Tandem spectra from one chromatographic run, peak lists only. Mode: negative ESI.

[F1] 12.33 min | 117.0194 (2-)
mz | 73.0291 | 99.0088 | 117.0194
rel. int. | 1.000 | 0.103 | 0.317

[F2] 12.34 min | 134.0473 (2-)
mz | 92.0253 | 99.9259 | 107.0364 | 134.0473
rel. int. | 0.013 | 0.006 | 0.053 | 1.000

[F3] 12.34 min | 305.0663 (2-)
mz | 71.7137 | 79.9864 | 82.2462 | 85.3066 | 98.3046 | 100.0226 | 119.1208 | 129.1683 | 134.0473 | 135.0507 | 136.7769 | 157.7798 | 157.8669 | 180.9856 | 214.9142 | 232.9248 | 254.0369 | 329.5980
rel. int. | 0.101 | 0.088 | 0.092 | 0.085 | 0.109 | 0.122 | 0.093 | 0.112 | 0.198 | 0.147 | 0.109 | 0.122 | 0.108 | 0.094 | 1.000 | 0.199 | 0.137 | 0.121

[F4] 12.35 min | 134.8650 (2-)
mz | 92.0253 | 99.9258 | 134.8655
rel. int. | 0.080 | 0.023 | 1.000

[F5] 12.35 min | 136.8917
mz | 78.9588 | 93.0346 | 93.0458 | 136.8919
rel. int. | 0.158 | 0.024 | 0.009 | 1.000

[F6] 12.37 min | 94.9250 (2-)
mz | 76.9698 | 79.9571 | 94.9250
rel. int. | 0.011 | 0.319 | 1.000

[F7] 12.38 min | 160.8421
mz | 99.0451 | 160.8423
rel. int. | 0.007 | 1.000

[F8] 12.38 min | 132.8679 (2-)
mz | 71.0135 | 115.0038 | 132.8680
rel. int. | 0.009 | 0.017 | 1.000

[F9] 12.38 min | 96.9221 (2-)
mz | 78.9588 | 81.9529 | 96.9221
rel. int. | 1.000 | 0.040 | 0.425

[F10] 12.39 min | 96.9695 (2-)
mz | 78.9588 | 81.9528 | 91.6340 | 96.9696
rel. int. | 1.000 | 0.040 | 0.072 | 0.210

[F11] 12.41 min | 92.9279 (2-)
mz | 50.6019 | 52.0283 | 55.2476 | 56.6169 | 65.7742 | 66.9105 | 83.3600 | 83.6055 | 86.9404 | 92.9280 | 111.0383
rel. int. | 0.006 | 0.005 | 0.005 | 0.006 | 0.005 | 0.006 | 0.007 | 0.006 | 0.006 | 1.000 | 0.006

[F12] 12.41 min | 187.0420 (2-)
mz | 62.8748 | 71.0135 | 115.0209 | 125.0973 | 187.0421
rel. int. | 0.006 | 0.020 | 0.289 | 0.008 | 1.000

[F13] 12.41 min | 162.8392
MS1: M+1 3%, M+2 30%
mz | 119.0503 | 162.8392
rel. int. | 0.008 | 1.000

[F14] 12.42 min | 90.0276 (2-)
mz | 72.0168 | 88.0120 | 90.0277
rel. int. | 0.024 | 0.014 | 1.000

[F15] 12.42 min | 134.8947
mz | 92.0253 | 99.9257 | 134.8947
rel. int. | 0.042 | 0.014 | 1.000

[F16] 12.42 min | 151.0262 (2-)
mz | 92.9280 | 108.0204 | 126.0310 | 151.0263
rel. int. | 0.006 | 0.181 | 0.013 | 1.000

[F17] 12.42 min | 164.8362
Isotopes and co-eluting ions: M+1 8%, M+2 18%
mz | 121.0295 | 164.8370
rel. int. | 0.009 | 1.000

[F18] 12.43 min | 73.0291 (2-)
mz | 55.0184 | 68.5555 | 73.0292 | 85.1694
rel. int. | 0.006 | 0.005 | 1.000 | 0.005

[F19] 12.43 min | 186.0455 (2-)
mz | 71.0134 | 114.0245 | 115.0208 | 142.0665 | 186.0457
rel. int. | 0.015 | 0.308 | 0.015 | 0.034 | 1.000

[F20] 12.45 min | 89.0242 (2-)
mz | 71.0135 | 87.0085 | 89.0243
rel. int. | 0.024 | 0.012 | 1.000

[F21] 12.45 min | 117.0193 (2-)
mz | 73.0291 | 99.0088 | 117.0194
rel. int. | 1.000 | 0.092 | 0.329

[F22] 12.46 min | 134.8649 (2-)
mz | 92.0253 | 99.9257 | 134.8655
rel. int. | 0.034 | 0.013 | 1.000

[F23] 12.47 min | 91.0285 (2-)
mz | 50.7215 | 50.8817 | 65.5884 | 69.5042 | 72.9921 | 73.7200 | 74.3248 | 78.4912 | 80.8311 | 88.9463 | 89.0128 | 91.0286 | 95.6400 | 98.1230 | 109.9797
rel. int. | 0.009 | 0.010 | 0.011 | 0.010 | 0.009 | 0.010 | 0.009 | 0.009 | 0.009 | 0.010 | 0.016 | 1.000 | 0.011 | 0.009 | 0.012

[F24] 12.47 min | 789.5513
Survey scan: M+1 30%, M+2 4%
mz | 70.9419 | 78.9588 | 96.9696 | 152.9960 | 153.9993 | 281.2487 | 282.2521 | 283.2644 | 284.2678 | 419.2568 | 420.2605 | 437.2676 | 438.2710
rel. int. | 0.020 | 0.447 | 0.067 | 0.813 | 0.065 | 0.336 | 0.247 | 1.000 | 0.749 | 0.023 | 0.027 | 0.024 | 0.024

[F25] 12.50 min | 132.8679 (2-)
mz | 71.0134 | 72.9928 | 89.0243 | 96.9696 | 115.0037 | 132.8680
rel. int. | 0.073 | 0.016 | 0.017 | 0.007 | 0.176 | 1.000

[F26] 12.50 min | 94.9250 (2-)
mz | 94.9250 | 94.9807
rel. int. | 1.000 | 0.010

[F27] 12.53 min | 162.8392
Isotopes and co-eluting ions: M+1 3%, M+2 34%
mz | 119.0499 | 162.8392
rel. int. | 0.006 | 1.000

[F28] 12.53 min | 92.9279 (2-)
mz | 72.0831 | 92.9279 | 111.3141
rel. int. | 0.006 | 1.000 | 0.005

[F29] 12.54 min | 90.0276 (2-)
mz | 72.0168 | 88.0119 | 90.0277
rel. int. | 0.020 | 0.023 | 1.000

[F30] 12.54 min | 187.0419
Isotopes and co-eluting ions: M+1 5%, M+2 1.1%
mz | 71.0135 | 115.0209 | 125.0972 | 187.0421
rel. int. | 0.019 | 0.310 | 0.009 | 1.000

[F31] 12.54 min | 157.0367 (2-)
mz | 59.0245 | 71.0247 | 97.0044 | 113.0609 | 114.0310 | 140.0103 | 157.0368
rel. int. | 0.028 | 0.103 | 1.000 | 0.021 | 0.989 | 0.050 | 0.196

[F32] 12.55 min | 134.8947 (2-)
mz | 92.0254 | 99.9258 | 134.8947
rel. int. | 0.024 | 0.014 | 1.000

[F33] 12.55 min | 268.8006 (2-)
mz | 71.0135 | 92.9279 | 94.9250 | 116.7408 | 130.3397 | 141.4998 | 141.6331 | 148.9914 | 158.4536 | 160.5361 | 204.3044 | 222.4932 | 223.8009 | 226.3235 | 234.2464 | 238.3861 | 251.0047 | 271.8574
rel. int. | 0.090 | 1.000 | 0.718 | 0.062 | 0.065 | 0.071 | 0.064 | 0.101 | 0.068 | 0.066 | 0.067 | 0.071 | 0.081 | 0.082 | 0.080 | 0.064 | 0.294 | 0.069

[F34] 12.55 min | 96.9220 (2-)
mz | 78.9588 | 96.9221
rel. int. | 1.000 | 0.175

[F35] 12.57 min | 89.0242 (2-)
mz | 71.0134 | 87.0086 | 89.0243
rel. int. | 0.030 | 0.020 | 1.000

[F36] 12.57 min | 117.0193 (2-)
mz | 73.0291 | 99.0088 | 117.0194
rel. int. | 1.000 | 0.094 | 0.331

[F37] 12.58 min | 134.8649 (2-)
mz | 92.0254 | 99.9258 | 134.8655
rel. int. | 0.016 | 0.008 | 1.000

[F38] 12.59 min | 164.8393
mz | 91.6335 | 121.0295 | 164.8371
rel. int. | 0.015 | 0.008 | 1.000

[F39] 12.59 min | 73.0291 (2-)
mz | 52.1020 | 55.0184 | 56.1255 | 57.5660 | 58.0869 | 62.2936 | 73.0291 | 76.7983 | 79.8931 | 82.6603
rel. int. | 0.006 | 0.007 | 0.005 | 0.005 | 0.005 | 0.005 | 1.000 | 0.006 | 0.005 | 0.005

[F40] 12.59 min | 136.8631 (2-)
mz | 93.0458 | 136.8629
rel. int. | 0.578 | 1.000

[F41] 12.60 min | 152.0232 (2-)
mz | 108.0204 | 109.0177 | 109.0237 | 127.0341 | 152.0235
rel. int. | 0.184 | 0.132 | 0.525 | 0.031 | 1.000

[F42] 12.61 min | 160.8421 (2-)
mz | 160.8422
rel. int. | 1.000

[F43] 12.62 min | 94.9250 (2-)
mz | 76.9697 | 79.9571 | 94.9250
rel. int. | 0.020 | 0.368 | 1.000

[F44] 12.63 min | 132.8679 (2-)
mz | 59.0133 | 91.6320 | 115.0036 | 132.8680
rel. int. | 0.008 | 0.007 | 0.009 | 1.000

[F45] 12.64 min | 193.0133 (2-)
mz | 51.7501 | 54.6773 | 68.2365 | 78.9587 | 79.4404 | 85.5595 | 88.8094 | 100.6087 | 122.8355 | 124.6549 | 133.8887 | 144.7115 | 148.5297 | 155.9555 | 156.6494 | 157.0367 | 164.4029 | 203.4886
rel. int. | 0.049 | 0.039 | 0.048 | 1.000 | 0.058 | 0.049 | 0.044 | 0.056 | 0.048 | 0.058 | 0.050 | 0.049 | 0.060 | 0.060 | 0.052 | 0.133 | 0.052 | 0.064

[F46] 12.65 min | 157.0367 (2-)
mz | 59.0245 | 71.0247 | 97.0043 | 114.0309 | 140.0104 | 157.0367
rel. int. | 0.037 | 0.086 | 1.000 | 0.997 | 0.045 | 0.187

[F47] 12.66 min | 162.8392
mz | 119.0502 | 162.8393
rel. int. | 0.008 | 1.000

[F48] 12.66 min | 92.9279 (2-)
mz | 92.9280 | 93.0345 | 93.0458
rel. int. | 1.000 | 0.092 | 0.106

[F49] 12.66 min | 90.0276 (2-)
mz | 72.0168 | 88.0120 | 90.0277
rel. int. | 0.029 | 0.020 | 1.000

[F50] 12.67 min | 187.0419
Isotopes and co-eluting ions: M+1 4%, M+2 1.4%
mz | 71.0134 | 115.0209 | 125.0971 | 187.0421
rel. int. | 0.017 | 0.316 | 0.014 | 1.000

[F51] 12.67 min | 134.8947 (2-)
mz | 92.0254 | 99.9258 | 134.8947
rel. int. | 0.020 | 0.011 | 1.000

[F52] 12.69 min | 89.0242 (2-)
mz | 71.0134 | 87.0085 | 89.0243
rel. int. | 0.028 | 0.017 | 1.000

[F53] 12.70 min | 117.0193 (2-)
mz | 73.0291 | 99.0088 | 117.0194
rel. int. | 1.000 | 0.096 | 0.327

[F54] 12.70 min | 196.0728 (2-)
mz | 59.0132 | 70.9457 | 72.9427 | 83.0248 | 93.0458 | 110.0724 | 136.0517 | 152.0831 | 154.0624 | 160.8422 | 178.0624 | 196.0730
rel. int. | 0.026 | 0.046 | 0.051 | 0.034 | 0.286 | 0.355 | 0.084 | 0.056 | 1.000 | 0.345 | 0.165 | 0.392

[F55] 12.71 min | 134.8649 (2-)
mz | 92.0253 | 99.9257 | 134.8655
rel. int. | 0.010 | 0.008 | 1.000

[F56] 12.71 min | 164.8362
mz | 164.8372
rel. int. | 1.000

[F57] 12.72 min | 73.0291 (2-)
mz | 50.8424 | 66.4771 | 68.5493 | 73.0291 | 75.8416 | 78.5437 | 78.6616 | 79.9235 | 89.3361
rel. int. | 0.006 | 0.006 | 0.006 | 1.000 | 0.006 | 0.006 | 0.006 | 0.006 | 0.006

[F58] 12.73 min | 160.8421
mz | 160.8423
rel. int. | 1.000

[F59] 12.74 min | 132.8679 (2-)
mz | 71.0134 | 115.0037 | 132.8680
rel. int. | 0.005 | 0.009 | 1.000

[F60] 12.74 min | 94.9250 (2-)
mz | 76.9697 | 79.9571 | 94.9250
rel. int. | 0.019 | 0.362 | 1.000

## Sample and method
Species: Mus musculus
MS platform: Thermo Exactive Plus Orbitrap
Preparation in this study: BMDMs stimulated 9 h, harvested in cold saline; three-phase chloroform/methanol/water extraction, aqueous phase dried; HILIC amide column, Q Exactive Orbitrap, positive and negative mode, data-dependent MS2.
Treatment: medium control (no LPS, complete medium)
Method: HILIC, negative mode
Material: bone marrow-derived macrophages
Genotype: wild type
Time: 9 h
Data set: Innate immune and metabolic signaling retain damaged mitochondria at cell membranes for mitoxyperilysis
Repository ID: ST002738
